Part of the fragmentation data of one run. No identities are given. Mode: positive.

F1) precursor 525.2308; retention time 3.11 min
525.2357 : 100; 523.2827 : 13; 523.2194 : 18; 481.2498 : 21; 466.2516 : 11; 463.2050 : 11; 442.9739 : 11; 293.1385 : 11; 219.1480 : 11; 133.0807 : 10

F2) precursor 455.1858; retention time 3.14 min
416.6793 : 51; 371.1524 : 46; 369.1489 : 100; 317.1411 : 51; 293.1761 : 44; 291.2148 : 60; 249.0211 : 50; 212.9925 : 43; 207.1389 : 57; 95.0501 : 41

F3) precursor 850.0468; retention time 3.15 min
809.0073 : 17; 808.0045 : 100; 720.0731 : 15; 675.9802 : 14; 654.1697 : 16; 571.2591 : 16; 303.0483 : 72; 296.9431 : 16; 221.0834 : 51; 136.1260 : 14

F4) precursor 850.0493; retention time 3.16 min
850.0381 : 20; 846.4124 : 15; 808.9935 : 34; 807.9959 : 100; 383.1325 : 16; 359.9341 : 16; 303.0480 : 77; 222.0858 : 16; 221.0796 : 33; 183.9588 : 17

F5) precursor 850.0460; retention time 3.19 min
850.0481 : 31; 809.0160 : 25; 807.9994 : 100; 758.3123 : 14; 687.1791 : 14; 628.9801 : 15; 489.5881 : 15; 303.0459 : 16; 245.9340 : 15; 177.0631 : 15

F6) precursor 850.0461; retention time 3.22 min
808.0005 : 100; 751.2299 : 14; 675.9774 : 20; 495.1661 : 15; 484.1874 : 17; 479.3229 : 14; 339.0392 : 19; 266.9215 : 13; 239.0589 : 13; 221.9478 : 14

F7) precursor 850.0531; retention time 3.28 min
850.0418 : 18; 848.3289 : 13; 819.8113 : 11; 808.9926 : 16; 808.0007 : 100; 797.2482 : 11; 671.5767 : 11; 421.1169 : 11; 386.1504 : 11; 173.0935 : 12

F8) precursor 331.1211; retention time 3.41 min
331.1187 : 100; 299.1296 : 14; 282.1237 : 12; 250.0937 : 74; 187.0782 : 15; 178.0773 : 15; 165.0699 : 14; 149.0589 : 31; 105.0685 : 14; 98.9785 : 12

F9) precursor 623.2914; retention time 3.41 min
547.1448 : 5; 522.6716 : 4; 443.2262 : 14; 299.1874 : 6; 293.1210 : 6; 282.1747 : 11; 281.1754 : 100; 207.1374 : 9; 147.1116 : 4; 81.0715 : 4

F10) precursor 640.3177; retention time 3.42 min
637.2289 : 12; 483.2293 : 17; 449.2180 : 11; 331.1230 : 12; 331.0769 : 22; 282.1735 : 23; 281.1709 : 100; 269.1645 : 12; 254.0425 : 13; 207.0648 : 20

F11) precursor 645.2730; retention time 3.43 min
645.2812 : 100; 559.2614 : 8; 559.0211 : 10; 465.8673 : 11; 369.8997 : 11; 363.2199 : 9; 331.1364 : 9; 299.1713 : 8; 254.0353 : 9; 129.0517 : 10

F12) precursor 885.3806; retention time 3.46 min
885.3727 : 100; 584.3109 : 8; 520.2225 : 7; 440.1975 : 7; 385.1848 : 9; 323.0977 : 8; 243.0948 : 8; 207.0583 : 7; 177.0551 : 6; 157.1046 : 9

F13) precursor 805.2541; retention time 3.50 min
498.1461 : 16; 497.1460 : 100; 495.1329 : 35; 281.0625 : 14; 196.0661 : 13; 195.0623 : 42; 179.0301 : 44; 153.0544 : 27; 153.0169 : 39; 149.0622 : 25

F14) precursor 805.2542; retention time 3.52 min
539.1499 : 8; 521.1467 : 7; 498.1409 : 20; 497.1441 : 100; 479.1288 : 10; 451.1370 : 9; 195.0648 : 18; 179.0341 : 23; 153.0559 : 10; 153.0149 : 23

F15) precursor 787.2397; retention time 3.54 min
515.9734 : 17; 480.1433 : 27; 479.1340 : 44; 355.0993 : 17; 311.0891 : 100; 279.0705 : 39; 252.0765 : 24; 153.0133 : 20; 147.0623 : 20; 85.0316 : 22

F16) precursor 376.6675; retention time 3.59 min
376.6668 : 100; 333.0254 : 12; 331.1304 : 16; 326.6707 : 11; 308.1194 : 12; 306.1561 : 10; 305.1277 : 10; 291.1182 : 10; 264.9655 : 10; 188.0760 : 10

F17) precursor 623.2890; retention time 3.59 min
620.2062 : 16; 591.3535 : 18; 377.1200 : 14; 350.8237 : 13; 338.2329 : 18; 323.2596 : 18; 282.1782 : 23; 281.1721 : 100; 207.0602 : 18; 161.1341 : 13

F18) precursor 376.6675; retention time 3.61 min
376.6675 : 100; 355.1550 : 10; 354.6553 : 16; 353.1633 : 5; 340.6576 : 13; 339.1336 : 5; 273.1201 : 5; 271.1190 : 5; 268.0983 : 4; 193.0704 : 5

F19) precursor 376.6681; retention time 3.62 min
376.6664 : 100; 355.1553 : 19; 354.6652 : 31; 340.6547 : 23; 314.1519 : 12; 310.1151 : 10; 268.0893 : 10; 253.1165 : 12; 220.1092 : 11; 136.0756 : 11

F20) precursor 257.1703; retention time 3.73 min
257.1709 : 100; 247.0576 : 8; 239.1663 : 4; 223.0599 : 9; 211.9129 : 3; 199.9577 : 9; 170.0359 : 11; 163.0704 : 6; 162.9872 : 4; 89.0558 : 8

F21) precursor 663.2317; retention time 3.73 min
467.1629 : 7; 362.0967 : 8; 353.0791 : 8; 311.1477 : 11; 274.0449 : 6; 247.0579 : 10; 174.8977 : 7; 150.0986 : 14; 149.0954 : 100; 121.0998 : 37

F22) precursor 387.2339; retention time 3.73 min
387.2345 : 100; 368.0783 : 8; 366.9911 : 8; 351.8365 : 8; 347.1945 : 10; 320.1324 : 11; 251.0757 : 10; 175.0344 : 7; 119.0480 : 9; 107.0826 : 7

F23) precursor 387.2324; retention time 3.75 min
387.2350 : 100; 364.3743 : 12; 303.1438 : 11; 273.0086 : 15; 215.1406 : 18; 196.9917 : 11; 193.0447 : 12; 192.0379 : 11; 153.0433 : 11; 97.0678 : 10

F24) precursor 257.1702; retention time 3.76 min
257.1695 : 100; 239.1491 : 4; 238.2229 : 5; 232.0577 : 7; 208.9927 : 4; 202.9996 : 5; 197.1474 : 4; 174.9813 : 6; 158.9702 : 5; 125.0950 : 7

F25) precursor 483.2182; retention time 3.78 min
483.2229 : 100; 462.1652 : 7; 368.0704 : 6; 319.1039 : 6; 281.1810 : 7; 255.0899 : 12; 233.1402 : 8; 224.0633 : 6; 145.0501 : 6; 137.0948 : 6

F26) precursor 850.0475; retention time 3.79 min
848.2607 : 13; 808.9927 : 20; 807.9908 : 100; 460.1578 : 14; 320.9152 : 16; 317.9424 : 14; 303.0992 : 13; 283.2153 : 12; 264.9232 : 13; 193.0459 : 15

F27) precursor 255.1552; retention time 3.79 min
255.1561 : 100; 253.0762 : 15; 231.9342 : 24; 142.9604 : 6; 93.0688 : 10

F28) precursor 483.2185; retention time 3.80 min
483.2205 : 100; 481.2531 : 13; 481.1951 : 11; 393.1559 : 11; 391.1710 : 10; 381.1119 : 9; 326.0605 : 13; 316.9336 : 11; 203.1829 : 10; 141.0708 : 8

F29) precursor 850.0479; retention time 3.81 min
810.0158 : 16; 809.0034 : 35; 807.9982 : 100; 733.2133 : 16; 492.9493 : 17; 349.1110 : 17; 326.1398 : 17; 319.9397 : 16; 246.9151 : 14; 224.0818 : 14

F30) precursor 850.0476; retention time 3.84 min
809.0022 : 15; 808.0051 : 100; 727.4758 : 12; 658.9697 : 12; 539.1568 : 10; 453.0690 : 16; 318.0957 : 9; 243.9409 : 16; 221.1387 : 9; 137.0575 : 10

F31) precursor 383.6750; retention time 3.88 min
383.6754 : 100; 374.6687 : 11; 368.6679 : 8; 313.1360 : 4; 268.0764 : 4; 265.1078 : 3; 264.1287 : 4; 173.0198 : 4; 164.0433 : 3; 107.0924 : 3

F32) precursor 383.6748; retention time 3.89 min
383.6751 : 100; 375.1648 : 6; 374.6690 : 34; 368.6602 : 4; 360.6752 : 4; 355.1766 : 4; 340.1693 : 6; 295.0707 : 4; 269.1234 : 3; 222.0463 : 3

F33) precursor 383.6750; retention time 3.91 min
383.6773 : 100; 374.6706 : 17; 370.1906 : 5; 369.6846 : 3; 354.6704 : 3; 333.1608 : 2; 332.6651 : 2; 313.1289 : 3; 295.8648 : 2; 239.0725 : 5

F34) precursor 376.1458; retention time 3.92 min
376.1465 : 100; 362.1465 : 7; 328.9381 : 5; 316.0906 : 6; 314.9092 : 6; 312.1205 : 7; 187.0222 : 7; 185.0401 : 5; 170.0743 : 7; 130.0645 : 23

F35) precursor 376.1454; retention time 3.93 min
376.1470 : 100; 300.9801 : 6; 273.1065 : 7; 272.1104 : 8; 259.9446 : 7; 259.1077 : 6; 237.0276 : 7; 223.0745 : 6; 179.0144 : 7; 130.0629 : 22

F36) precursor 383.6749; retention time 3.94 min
383.6745 : 100; 375.1737 : 7; 374.6691 : 7; 369.0998 : 7; 368.6736 : 7; 361.1616 : 7; 263.9981 : 9; 223.0142 : 8; 194.1173 : 9; 149.0484 : 9

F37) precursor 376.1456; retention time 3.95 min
376.1442 : 100; 369.1456 : 11; 327.1286 : 11; 312.1255 : 10; 307.1265 : 10; 252.0873 : 14; 250.1022 : 9; 228.0872 : 13; 227.0812 : 10; 130.0622 : 40

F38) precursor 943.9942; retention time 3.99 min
943.9810 : 100; 827.3359 : 17; 792.9167 : 15; 366.1316 : 15; 351.1349 : 13; 348.9056 : 16; 245.0199 : 14; 214.8934 : 16; 179.0809 : 13; 177.0565 : 21

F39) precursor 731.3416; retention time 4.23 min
731.3405 : 100; 729.3379 : 8; 506.6791 : 8; 472.8571 : 8; 402.9430 : 8; 386.1610 : 11; 281.9118 : 9; 275.2149 : 10; 269.0841 : 9; 160.0315 : 9

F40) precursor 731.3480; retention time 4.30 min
731.3535 : 100; 724.7626 : 12; 712.9359 : 12; 627.8258 : 14; 466.7021 : 16; 300.1907 : 12; 289.0261 : 14; 244.9366 : 12; 207.0623 : 11; 107.0895 : 14

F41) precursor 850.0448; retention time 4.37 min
850.0375 : 22; 808.9966 : 24; 808.0028 : 100; 807.9178 : 11; 722.7152 : 11; 655.4655 : 10; 593.3561 : 13; 491.7049 : 11; 399.2097 : 10; 174.0003 : 9

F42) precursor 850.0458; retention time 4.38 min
850.0439 : 41; 847.4189 : 12; 809.0042 : 28; 808.0044 : 100; 650.8362 : 12; 524.1466 : 12; 507.2993 : 12; 436.9423 : 12; 288.8803 : 18; 173.9928 : 12

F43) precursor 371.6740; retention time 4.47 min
371.6779 : 100; 349.6677 : 17; 343.0786 : 12; 328.1505 : 23; 327.6505 : 30; 305.1574 : 10; 262.1332 : 10; 195.0366 : 10; 187.0625 : 11; 168.0543 : 9

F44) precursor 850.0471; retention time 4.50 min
850.0493 : 14; 808.0005 : 100; 548.0139 : 12; 508.7745 : 11; 429.4913 : 11; 317.9507 : 10; 258.9554 : 10; 245.9355 : 10; 225.1740 : 14; 93.0638 : 9

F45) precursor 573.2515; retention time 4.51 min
573.2515 : 100; 561.5087 : 8; 528.4940 : 7; 526.9971 : 8; 526.5012 : 15; 483.2136 : 8; 460.0065 : 8; 379.1787 : 7; 285.2727 : 8; 122.1019 : 8

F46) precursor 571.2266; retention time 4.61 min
571.2250 : 100; 569.2932 : 86; 564.0112 : 13; 550.4622 : 12; 527.0106 : 15; 526.5009 : 23; 466.1172 : 12; 323.1758 : 13; 159.1144 : 19; 147.0359 : 11

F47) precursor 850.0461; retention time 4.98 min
827.9699 : 16; 810.0023 : 14; 809.0092 : 20; 808.0046 : 100; 739.4113 : 12; 673.8687 : 11; 498.6560 : 10; 426.2065 : 9; 165.0551 : 16; 153.0620 : 10

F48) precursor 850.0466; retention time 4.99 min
809.0166 : 22; 808.0009 : 100; 807.9445 : 24; 693.9839 : 14; 661.3332 : 14; 325.1743 : 13; 321.0771 : 10; 286.1733 : 13; 182.0942 : 14; 132.9839 : 14

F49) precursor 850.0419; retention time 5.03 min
850.0361 : 20; 809.0141 : 22; 808.0565 : 15; 807.9968 : 100; 675.9706 : 17; 663.9455 : 16; 272.9168 : 17; 254.9681 : 16; 246.9163 : 25; 209.1266 : 15

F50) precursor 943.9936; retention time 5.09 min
943.9847 : 100; 941.3647 : 12; 939.0386 : 14; 809.9932 : 11; 660.7595 : 12; 463.1258 : 14; 459.0244 : 22; 432.8499 : 11; 384.8861 : 14; 262.9812 : 15

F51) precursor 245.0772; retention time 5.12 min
245.0779 : 100; 241.0041 : 7; 197.9793 : 8; 195.0321 : 11; 169.0888 : 11; 164.9794 : 8; 155.0044 : 10; 154.0029 : 9; 152.0369 : 7; 151.0068 : 7

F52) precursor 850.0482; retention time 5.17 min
839.4413 : 17; 809.0038 : 18; 808.0001 : 100; 740.9272 : 11; 614.2625 : 11; 592.2835 : 11; 446.1787 : 13; 430.0841 : 14; 397.4203 : 12; 282.9284 : 11

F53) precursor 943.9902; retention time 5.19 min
943.9870 : 100; 868.7970 : 11; 850.2239 : 11; 802.1661 : 13; 795.1311 : 15; 752.6672 : 11; 749.6817 : 13; 633.0451 : 14; 605.7128 : 10; 543.7553 : 10

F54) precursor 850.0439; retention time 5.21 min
850.0416 : 21; 809.0509 : 14; 809.0015 : 43; 807.9910 : 100; 675.9770 : 10; 431.9488 : 10; 372.0170 : 14; 350.1702 : 14; 306.9250 : 10; 245.9360 : 25

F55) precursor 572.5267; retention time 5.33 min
570.3126 : 14; 529.4968 : 13; 527.6094 : 12; 526.5073 : 100; 486.0851 : 15; 480.7099 : 12; 429.0475 : 11; 398.1606 : 15; 233.1776 : 16; 191.1222 : 12

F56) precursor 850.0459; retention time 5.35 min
850.0340 : 13; 809.0054 : 23; 808.0100 : 100; 676.0010 : 15; 610.8151 : 12; 504.1020 : 11; 415.7332 : 13; 254.9644 : 19; 248.9260 : 12; 206.9071 : 11

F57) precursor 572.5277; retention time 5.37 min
569.3228 : 31; 553.0098 : 15; 527.0446 : 19; 527.0038 : 30; 526.5089 : 100; 523.0048 : 15; 506.0255 : 15; 231.9043 : 15; 227.9201 : 13; 224.0352 : 18

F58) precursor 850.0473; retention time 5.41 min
808.9968 : 17; 807.9984 : 100; 549.5704 : 9; 453.4774 : 9; 307.0545 : 12; 281.0652 : 10; 275.9075 : 8; 260.0079 : 8; 230.1047 : 10; 203.1057 : 7

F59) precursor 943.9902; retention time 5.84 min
943.9940 : 100; 931.9324 : 19; 849.8208 : 10; 837.5929 : 10; 559.4010 : 10; 283.1221 : 10; 259.1734 : 10; 220.0403 : 9; 199.1164 : 11; 159.0641 : 9

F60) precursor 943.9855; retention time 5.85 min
943.9948 : 100; 868.6912 : 9; 861.9280 : 11; 812.9631 : 10; 792.8793 : 15; 647.3965 : 12; 510.8247 : 10; 386.4732 : 11; 268.1628 : 10; 173.0785 : 11

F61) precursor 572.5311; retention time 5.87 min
527.0370 : 13; 527.0038 : 22; 526.5045 : 100; 502.8869 : 12; 481.5865 : 14; 465.0815 : 15; 351.0031 : 16; 321.1152 : 12; 233.0725 : 12; 129.0925 : 12

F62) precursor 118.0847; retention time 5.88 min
118.0835 : 100; 96.5060 : 18

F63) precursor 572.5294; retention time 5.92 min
569.3090 : 17; 559.3798 : 18; 535.5168 : 21; 527.0018 : 24; 526.5064 : 100; 506.5816 : 14; 443.0578 : 13; 393.6652 : 22; 367.8986 : 13; 217.9881 : 14

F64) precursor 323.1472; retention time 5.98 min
323.1433 : 100; 321.1250 : 11; 302.1078 : 12; 285.0964 : 13; 282.9633 : 9; 264.9526 : 6; 237.0907 : 8; 234.9932 : 10; 208.0506 : 7; 81.0690 : 12

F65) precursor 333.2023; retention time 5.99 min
333.2010 : 100; 331.1347 : 11; 316.1511 : 7; 294.9188 : 8; 290.0562 : 8; 289.0869 : 9; 224.8970 : 8; 177.0123 : 10; 149.0565 : 11; 116.9857 : 7

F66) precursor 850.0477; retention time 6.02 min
850.0499 : 12; 838.0221 : 12; 824.3973 : 8; 809.0134 : 22; 808.0095 : 100; 676.0451 : 8; 650.3613 : 10; 505.3248 : 12; 487.2990 : 12; 379.2000 : 10

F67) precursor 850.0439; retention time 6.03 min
850.0333 : 17; 809.0202 : 13; 808.0020 : 100; 675.9677 : 12; 563.9691 : 16; 407.0567 : 12; 391.1004 : 13; 379.2624 : 13; 325.2366 : 11; 247.9440 : 12

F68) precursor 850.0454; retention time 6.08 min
847.0466 : 11; 836.7570 : 11; 809.0120 : 22; 807.9960 : 100; 758.5487 : 10; 519.8530 : 11; 374.8362 : 11; 246.9222 : 16; 245.9366 : 11; 145.9344 : 11

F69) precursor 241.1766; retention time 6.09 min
241.1766 : 9; 239.1627 : 9; 153.1532 : 8; 153.0890 : 27; 142.0593 : 24; 139.0709 : 21; 112.0086 : 10; 99.0416 : 8; 81.0303 : 100; 76.9228 : 9

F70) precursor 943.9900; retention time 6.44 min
944.0005 : 100; 900.7300 : 9; 785.2606 : 11; 698.3569 : 13; 482.2246 : 9; 454.8216 : 8; 332.8226 : 13; 299.0500 : 11; 279.1060 : 12; 235.0919 : 14

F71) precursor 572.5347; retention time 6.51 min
569.2754 : 18; 559.3761 : 32; 556.3228 : 13; 526.5031 : 100; 452.9812 : 16; 450.9786 : 13; 449.7743 : 16; 400.7438 : 14; 221.1055 : 13; 150.0156 : 15

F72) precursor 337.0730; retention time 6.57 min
337.0750 : 100; 329.9145 : 8; 314.9339 : 6; 299.1587 : 6; 298.1929 : 5; 259.0679 : 6; 246.9296 : 6; 242.0075 : 10; 151.1210 : 7; 151.0083 : 6

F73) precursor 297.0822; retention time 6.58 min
283.0276 : 100; 281.0498 : 25; 277.2227 : 18; 266.9986 : 38; 265.0176 : 35; 251.0374 : 21; 227.0304 : 18; 225.0494 : 43; 170.0774 : 19; 155.9487 : 18

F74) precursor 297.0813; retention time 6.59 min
285.0188 : 21; 284.0240 : 28; 283.0304 : 100; 281.0473 : 30; 267.9955 : 44; 267.0030 : 62; 248.9894 : 29; 227.0197 : 40; 225.0365 : 41; 209.0080 : 33

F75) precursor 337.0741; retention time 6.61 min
337.0740 : 100; 335.1495 : 8; 335.0585 : 12; 301.0537 : 6; 299.0542 : 7; 290.8846 : 4; 244.9853 : 5; 233.0352 : 6; 211.0948 : 4; 203.1061 : 6

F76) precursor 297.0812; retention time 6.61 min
283.0290 : 100; 281.0532 : 28; 267.9929 : 33; 266.9958 : 38; 265.0115 : 20; 249.9751 : 33; 228.9965 : 22; 227.0189 : 18; 226.9910 : 20; 225.0351 : 17

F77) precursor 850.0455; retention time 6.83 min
847.5059 : 23; 846.5454 : 22; 845.4916 : 18; 829.8328 : 18; 808.9836 : 13; 807.9987 : 100; 807.9443 : 13; 675.9869 : 15; 576.4803 : 15; 153.0577 : 15

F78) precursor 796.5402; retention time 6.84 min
796.5445 : 100; 735.4036 : 13; 510.2929 : 18; 421.2325 : 13; 319.0645 : 12; 280.9148 : 15; 275.2484 : 12; 233.1886 : 12; 131.0707 : 11; 89.0575 : 14

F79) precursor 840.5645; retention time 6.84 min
840.5768 : 100; 823.5423 : 13; 771.0539 : 10; 566.4151 : 10; 285.2165 : 8; 259.2023 : 13; 233.1880 : 10; 177.1127 : 13; 121.0620 : 9; 89.0571 : 25

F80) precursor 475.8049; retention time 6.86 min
467.2985 : 59; 345.7489 : 35; 315.2188 : 46; 276.1606 : 33; 254.1449 : 34; 199.1215 : 36; 177.1095 : 41; 144.0773 : 34; 133.0854 : 100; 89.0594 : 53

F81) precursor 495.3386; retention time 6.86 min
493.3167 : 100; 486.8199 : 18; 481.2679 : 37; 349.1841 : 23; 254.1455 : 24; 232.1303 : 22; 210.1139 : 48; 188.1018 : 23; 178.1172 : 32; 89.0605 : 26

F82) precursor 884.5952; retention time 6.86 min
884.5958 : 100; 867.5624 : 11; 507.1639 : 10; 422.7932 : 9; 327.1938 : 10; 310.0966 : 9; 275.2351 : 8; 175.0980 : 11; 133.0826 : 14; 87.0429 : 8

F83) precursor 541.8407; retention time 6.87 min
541.8467 : 75; 539.3614 : 37; 533.8283 : 38; 507.4989 : 37; 276.1533 : 35; 221.1351 : 67; 199.1240 : 37; 177.1108 : 93; 133.0859 : 100; 89.0583 : 67

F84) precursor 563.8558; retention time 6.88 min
563.8563 : 42; 561.3734 : 28; 555.3455 : 27; 553.3688 : 51; 221.1358 : 31; 177.1086 : 53; 175.0955 : 50; 134.0922 : 27; 133.0836 : 100; 89.0593 : 71

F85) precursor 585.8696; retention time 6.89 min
585.8716 : 100; 583.3829 : 54; 575.8882 : 54; 575.3783 : 51; 393.2166 : 48; 276.1554 : 60; 254.1417 : 56; 210.1133 : 48; 133.0856 : 78; 89.0574 : 79

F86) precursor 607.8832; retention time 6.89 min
605.9165 : 48; 605.4070 : 64; 599.3737 : 43; 596.8860 : 73; 569.3032 : 40; 232.1341 : 50; 221.1395 : 100; 210.1190 : 37; 177.1138 : 86; 133.0844 : 91

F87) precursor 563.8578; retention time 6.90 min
561.3781 : 43; 553.3691 : 100; 525.2793 : 47; 243.1490 : 55; 221.1323 : 71; 210.1237 : 65; 209.1189 : 47; 177.1111 : 79; 147.0820 : 44; 102.0668 : 43

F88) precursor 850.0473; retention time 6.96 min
850.0497 : 31; 846.5314 : 46; 809.0011 : 15; 807.9978 : 100; 655.8833 : 16; 642.9801 : 14; 564.9880 : 16; 324.9324 : 18; 319.9271 : 15; 175.9888 : 25

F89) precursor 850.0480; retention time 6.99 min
848.4831 : 11; 846.5340 : 18; 808.9993 : 31; 807.9943 : 100; 722.8007 : 12; 693.8021 : 11; 312.9541 : 13; 298.8952 : 13; 286.0524 : 12; 114.0595 : 11

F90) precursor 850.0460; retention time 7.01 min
807.9940 : 100; 745.2529 : 12; 694.0555 : 11; 642.0438 : 12; 431.9359 : 12; 279.1493 : 10; 260.2115 : 14; 247.9312 : 11; 243.9321 : 10; 226.9979 : 11

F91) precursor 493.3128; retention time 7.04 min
493.3098 : 100; 447.8250 : 8; 428.9997 : 10; 346.0833 : 7; 299.1514 : 7; 278.9696 : 11; 267.1580 : 10; 232.1326 : 13; 199.1157 : 8; 87.0420 : 7

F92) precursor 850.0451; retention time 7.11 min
846.5214 : 19; 809.0309 : 11; 808.0020 : 100; 733.8503 : 10; 696.3118 : 11; 677.7654 : 11; 594.6132 : 11; 561.9748 : 10; 372.8582 : 10; 340.0580 : 12

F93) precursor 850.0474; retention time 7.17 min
846.5306 : 22; 845.5131 : 14; 807.9930 : 100; 752.5151 : 11; 552.9657 : 12; 434.6599 : 14; 328.9767 : 11; 245.9353 : 12; 218.9434 : 12; 183.0641 : 13

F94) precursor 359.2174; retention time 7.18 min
359.2222 : 100; 357.2261 : 6; 348.9775 : 7; 323.2493 : 6; 311.0359 : 8; 298.8967 : 6; 234.0412 : 6; 157.0982 : 6; 131.0016 : 6; 118.9978 : 6

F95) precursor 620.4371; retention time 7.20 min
620.4427 : 100; 618.4117 : 9; 604.3784 : 8; 603.4170 : 39; 491.2829 : 15; 309.1888 : 8; 277.2041 : 10; 234.1718 : 8; 233.1842 : 7; 221.1366 : 8

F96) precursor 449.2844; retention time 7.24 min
449.2911 : 100; 422.8488 : 8; 421.2130 : 9; 377.2098 : 8; 316.2001 : 9; 311.0397 : 8; 252.0059 : 7; 186.9722 : 8; 183.0385 : 12; 171.0640 : 7

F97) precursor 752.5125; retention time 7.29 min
752.5214 : 100; 679.7772 : 11; 487.8409 : 8; 456.2553 : 10; 400.9527 : 9; 277.2194 : 16; 259.2006 : 13; 252.8819 : 8; 165.0778 : 8; 148.9980 : 8

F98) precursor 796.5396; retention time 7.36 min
796.5491 : 100; 594.2343 : 14; 314.1663 : 16; 277.2094 : 16; 237.1355 : 14; 234.1983 : 12; 206.1017 : 14; 147.0658 : 13; 135.1130 : 17; 133.0801 : 16

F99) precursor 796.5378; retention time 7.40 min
796.5478 : 100; 793.4561 : 27; 780.5476 : 28; 590.8159 : 24; 410.3053 : 29; 277.2087 : 31; 233.1885 : 66; 160.0564 : 32; 133.0865 : 27; 121.0603 : 28

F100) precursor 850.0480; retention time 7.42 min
850.0518 : 26; 847.5630 : 15; 847.5277 : 21; 846.5273 : 97; 846.4772 : 18; 807.9987 : 100; 675.9710 : 19; 433.9481 : 16; 392.8880 : 16; 169.0260 : 15

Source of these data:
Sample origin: Citrus sinensis
Mass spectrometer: maXis 4G
Run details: material: leaf; extract: ethanol (100%)
Project: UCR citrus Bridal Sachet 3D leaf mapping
